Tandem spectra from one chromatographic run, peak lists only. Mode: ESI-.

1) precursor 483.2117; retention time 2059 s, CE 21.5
strong (>30%): 309.900 158.975 115.919 112.984
medium (5-30%): 431.459 310.905 212.910 166.059 100.932 91.021

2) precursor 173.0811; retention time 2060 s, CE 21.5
strong (>30%): 173.081 111.080
medium (5-30%): 156.894 129.091 127.112 112.984 78.953 59.012
weak (<5%): 99.924 76.957

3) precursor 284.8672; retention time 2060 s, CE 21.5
strong (>30%): 252.877
medium (5-30%): 158.889 112.984 71.051 71.047
weak (<5%): 284.866

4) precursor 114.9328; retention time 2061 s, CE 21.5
strong (>30%): 114.933 99.924 68.994
medium (5-30%): 97.930 71.012
weak (<5%): 59.049

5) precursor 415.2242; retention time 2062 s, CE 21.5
strong (>30%): 241.914 213.912 212.910
medium (5-30%): 413.022 328.861 214.922 158.974 115.920 112.984 68.884

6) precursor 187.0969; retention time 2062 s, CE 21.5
strong (>30%): 187.097 125.096
medium (5-30%): 159.893 158.892 143.898 142.897 99.924
weak (<5%): 126.099 115.920 100.932

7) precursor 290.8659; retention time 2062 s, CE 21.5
strong (>30%): 258.876
medium (5-30%): 164.888
weak (<5%): 290.867

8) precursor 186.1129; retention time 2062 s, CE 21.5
strong (>30%): 186.113 125.096
medium (5-30%): 158.892 142.897 99.924
weak (<5%): 143.070 142.123 138.881 115.919 115.039

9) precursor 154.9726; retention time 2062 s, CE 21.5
strong (>30%): 112.984
medium (5-30%): 68.994 60.986 58.990
weak (<5%): 111.080

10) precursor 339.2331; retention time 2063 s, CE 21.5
strong (>30%): 339.233
weak (<5%): 163.112

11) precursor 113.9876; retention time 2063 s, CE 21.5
strong (>30%): 69.998 68.994
medium (5-30%): 113.988 59.049
weak (<5%): 97.930

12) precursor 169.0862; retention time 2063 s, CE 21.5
strong (>30%): 169.086 125.096
medium (5-30%): 125.060 71.049
weak (<5%): 126.100 123.080 97.064

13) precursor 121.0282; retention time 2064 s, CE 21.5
strong (>30%): 121.028
medium (5-30%): 70.890
weak (<5%): 94.028 84.014 80.002 70.894

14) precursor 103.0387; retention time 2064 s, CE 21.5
strong (>30%): 57.033
medium (5-30%): 103.039 59.049

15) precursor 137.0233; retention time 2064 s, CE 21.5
strong (>30%): 137.024 108.020 93.045 93.033
medium (5-30%): 56.045

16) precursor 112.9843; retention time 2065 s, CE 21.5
strong (>30%): 68.994
medium (5-30%): 112.984
weak (<5%): 69.057

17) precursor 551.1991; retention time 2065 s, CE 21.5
strong (>30%): 112.984
medium (5-30%): 68.994

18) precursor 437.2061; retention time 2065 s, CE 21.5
strong (>30%): 112.984
medium (5-30%): 68.994

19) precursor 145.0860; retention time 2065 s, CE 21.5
strong (>30%): 115.919 100.932
medium (5-30%): 145.086 116.920 101.059 99.080 83.049
weak (<5%): 99.924

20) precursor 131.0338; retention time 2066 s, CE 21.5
strong (>30%): 131.034 113.925 87.044 70.069
medium (5-30%): 107.054 99.924 85.064 70.887

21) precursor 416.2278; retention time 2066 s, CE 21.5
strong (>30%): 70.859
medium (5-30%): 304.128 224.593 201.847 174.425 170.570 83.436 62.723 54.691

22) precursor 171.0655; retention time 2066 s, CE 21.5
strong (>30%): 171.065 127.075 112.984 76.956 74.960
medium (5-30%): 127.111 127.039 119.891 109.064 102.955

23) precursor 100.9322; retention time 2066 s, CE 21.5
strong (>30%): 100.932
weak (<5%): 80.920 57.033

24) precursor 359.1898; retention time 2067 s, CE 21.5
strong (>30%): 295.181 268.786 233.165 165.076 112.984 103.005
medium (5-30%): 133.050

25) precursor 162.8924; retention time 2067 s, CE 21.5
strong (>30%): 162.893
weak (<5%): 154.809 122.091 119.049 118.991 87.078 71.998

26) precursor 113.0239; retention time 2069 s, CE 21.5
strong (>30%): 68.994

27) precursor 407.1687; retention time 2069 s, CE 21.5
strong (>30%): 112.984
weak (<5%): 191.886 68.994

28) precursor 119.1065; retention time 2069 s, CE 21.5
strong (>30%): 101.922 100.924 61.987 54.962
medium (5-30%): 51.069

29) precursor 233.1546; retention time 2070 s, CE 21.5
strong (>30%): 233.153
medium (5-30%): 201.940 200.939 188.942 159.893 158.892 157.884 138.999 112.984
weak (<5%): 200.865

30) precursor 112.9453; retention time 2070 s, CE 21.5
strong (>30%): 68.994

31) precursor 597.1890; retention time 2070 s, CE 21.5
strong (>30%): 158.975 115.919
medium (5-30%): 112.984 100.932
weak (<5%): 309.902

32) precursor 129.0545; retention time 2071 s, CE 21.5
strong (>30%): 101.023 85.028
medium (5-30%): 72.971 62.022 61.987

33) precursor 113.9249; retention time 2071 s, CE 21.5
strong (>30%): 69.998 68.994
medium (5-30%): 113.925
weak (<5%): 59.049 57.033

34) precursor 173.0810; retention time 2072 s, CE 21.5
strong (>30%): 173.081 111.080
medium (5-30%): 156.894 129.091 127.111 112.984 78.953 59.012
weak (<5%): 129.054 99.924

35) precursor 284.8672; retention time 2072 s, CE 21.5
strong (>30%): 252.877
medium (5-30%): 158.889 112.984

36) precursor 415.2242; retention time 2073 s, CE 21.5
strong (>30%): 241.913 213.910 212.910 112.984
medium (5-30%): 298.849 242.914 242.100 216.846 200.850 115.919

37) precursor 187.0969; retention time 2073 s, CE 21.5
strong (>30%): 187.097 125.096
medium (5-30%): 159.893 158.892 143.898 142.897 99.924
weak (<5%): 169.087 115.919 59.012

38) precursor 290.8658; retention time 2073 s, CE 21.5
strong (>30%): 258.876
medium (5-30%): 164.888
weak (<5%): 290.865

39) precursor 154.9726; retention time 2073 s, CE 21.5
strong (>30%): 112.984
medium (5-30%): 68.994 60.986 58.990
weak (<5%): 111.080 111.044

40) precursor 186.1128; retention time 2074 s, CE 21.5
strong (>30%): 186.113 125.096
medium (5-30%): 158.892 142.897
weak (<5%): 163.839 115.919 59.012 57.033

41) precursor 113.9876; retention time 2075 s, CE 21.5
strong (>30%): 69.998 68.994
medium (5-30%): 113.988 59.049
weak (<5%): 57.033

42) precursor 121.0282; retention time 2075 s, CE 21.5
strong (>30%): 121.028
weak (<5%): 94.988 94.028

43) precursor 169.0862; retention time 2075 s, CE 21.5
strong (>30%): 169.086 125.096
medium (5-30%): 125.060 97.064 71.049 69.916
weak (<5%): 83.049 69.912

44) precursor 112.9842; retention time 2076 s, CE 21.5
strong (>30%): 68.994
medium (5-30%): 112.984
weak (<5%): 69.056

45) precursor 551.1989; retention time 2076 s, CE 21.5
strong (>30%): 112.984
medium (5-30%): 68.994

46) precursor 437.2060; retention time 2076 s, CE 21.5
strong (>30%): 112.984
medium (5-30%): 68.994

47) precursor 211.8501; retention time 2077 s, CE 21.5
strong (>30%): 180.858 179.858
medium (5-30%): 211.849
weak (<5%): 167.107

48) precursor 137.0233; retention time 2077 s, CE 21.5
strong (>30%): 137.023 93.033
medium (5-30%): 108.020 94.028 93.045

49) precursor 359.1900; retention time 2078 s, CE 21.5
strong (>30%): 359.188 295.181 233.166 112.984
medium (5-30%): 268.787 246.252 216.810 70.962

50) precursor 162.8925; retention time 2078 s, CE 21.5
strong (>30%): 162.893
medium (5-30%): 118.991
weak (<5%): 127.155 119.049

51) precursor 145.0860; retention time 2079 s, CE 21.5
strong (>30%): 115.919 100.932
medium (5-30%): 145.086 116.927 116.919 101.059 99.080 83.049
weak (<5%): 101.932

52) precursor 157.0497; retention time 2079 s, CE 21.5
strong (>30%): 113.925 113.059 98.938
medium (5-30%): 157.050 99.925 89.023
weak (<5%): 114.933 113.096

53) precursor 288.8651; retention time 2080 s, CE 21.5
strong (>30%): 256.875
medium (5-30%): 162.888 70.071 70.067

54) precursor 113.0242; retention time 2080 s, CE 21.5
strong (>30%): 68.994

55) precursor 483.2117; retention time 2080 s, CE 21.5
strong (>30%): 158.975 115.919 112.984 71.089
medium (5-30%): 391.271 309.901 100.932 80.926 71.085

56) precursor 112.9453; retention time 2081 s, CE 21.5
strong (>30%): 68.994

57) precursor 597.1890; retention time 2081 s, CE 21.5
strong (>30%): 158.975 115.919
medium (5-30%): 112.984 100.932
weak (<5%): 309.902 68.994

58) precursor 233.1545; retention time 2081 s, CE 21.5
strong (>30%): 233.153
medium (5-30%): 201.940 200.940 200.866 188.941 159.893 157.884 138.999 112.984
weak (<5%): 158.884

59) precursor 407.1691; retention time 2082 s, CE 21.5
strong (>30%): 112.984
medium (5-30%): 68.994
weak (<5%): 368.042 251.227 242.159 164.146 151.152 142.123 140.848 136.899

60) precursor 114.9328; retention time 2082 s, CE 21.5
strong (>30%): 114.933 99.924 68.994
medium (5-30%): 97.930 71.012

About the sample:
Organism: Solanum lycopersicum
Instrument: Thermo Q Exactive Plus Orbitrap
Extract: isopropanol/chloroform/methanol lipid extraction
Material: roots
Treatment: hypoxia (48 h waterlogging)
Strain: Moneymaker
Method: C30 reversed phase, negative mode
Sample: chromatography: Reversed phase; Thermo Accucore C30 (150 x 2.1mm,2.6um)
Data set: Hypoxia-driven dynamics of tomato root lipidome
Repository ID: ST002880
